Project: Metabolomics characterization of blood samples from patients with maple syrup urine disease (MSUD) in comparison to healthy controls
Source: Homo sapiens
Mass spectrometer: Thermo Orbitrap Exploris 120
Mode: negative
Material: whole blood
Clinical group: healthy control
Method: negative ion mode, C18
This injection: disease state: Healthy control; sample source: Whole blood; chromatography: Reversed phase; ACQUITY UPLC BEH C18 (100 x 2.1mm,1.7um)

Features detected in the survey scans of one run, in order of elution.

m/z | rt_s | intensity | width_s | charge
912.5948 | 167 | 1.1e5 | 6 | -
885.6703 | 167 | 1.0e5 | 10 | -
860.5648 | 167 | 7.3e4 | 12 | -
165.0406 | 167 | 5.5e4 | 2 | -
120.0316 | 167 | 5.2e5 | 56 | -
575.4684 | 167 | 2.1e5 | 7 | -
284.2565 | 167 | 1.6e5 | 2 | -
835.5544 | 167 | 1.1e5 | 8 | -
780.5837 | 167 | 6.3e4 | 9 | -
147.0470 | 167 | 5.3e4 | 2 | -
171.1391 | 167 | 5.3e4 | 8 | -
554.3824 | 167 | 5.2e4 | 4 | -
825.5467 | 167 | 5.0e4 | 3 | -
236.9771 | 167 | 4.9e4 | 14 | -
856.5701 | 167 | 4.5e4 | 2 | -
345.2818 | 167 | 6.4e5 | 5 | -
383.1896 | 167 | 3.0e5 | 3 | 1
794.4978 | 167 | 1.1e5 | 12 | -
642.4866 | 167 | 1.0e5 | 2 | -
549.4527 | 167 | 9.7e4 | 13 | -
572.3721 | 167 | 9.6e4 | 3 | -
593.5519 | 167 | 8.2e4 | 3 | -
402.3080 | 167 | 6.9e4 | 4 | -
173.0455 | 167 | 6.0e4 | 22 | -
315.1815 | 167 | 5.6e4 | 6 | -
90.0277 | 167 | 5.3e4 | 7 | -
133.0268 | 167 | 4.8e4 | 11 | -
823.6165 | 167 | 4.6e4 | 1 | -
156.9446 | 167 | 4.5e4 | 14 | -
388.2924 | 168 | 4.3e5 | 5 | 1
746.4976 | 168 | 3.6e5 | 7 | -
351.2516 | 168 | 2.9e5 | 4 | 1
822.5288 | 168 | 1.1e5 | 5 | -
211.1340 | 168 | 7.3e4 | 9 | -
748.5045 | 168 | 6.6e4 | 4 | -
847.5550 | 168 | 6.5e4 | 7 | -
854.5177 | 168 | 4.9e4 | 4 | -
779.5199 | 168 | 4.5e4 | 2 | -
70.8163 | 168 | 5.7e5 | 3 | -
770.4979 | 168 | 3.6e5 | 12 | -
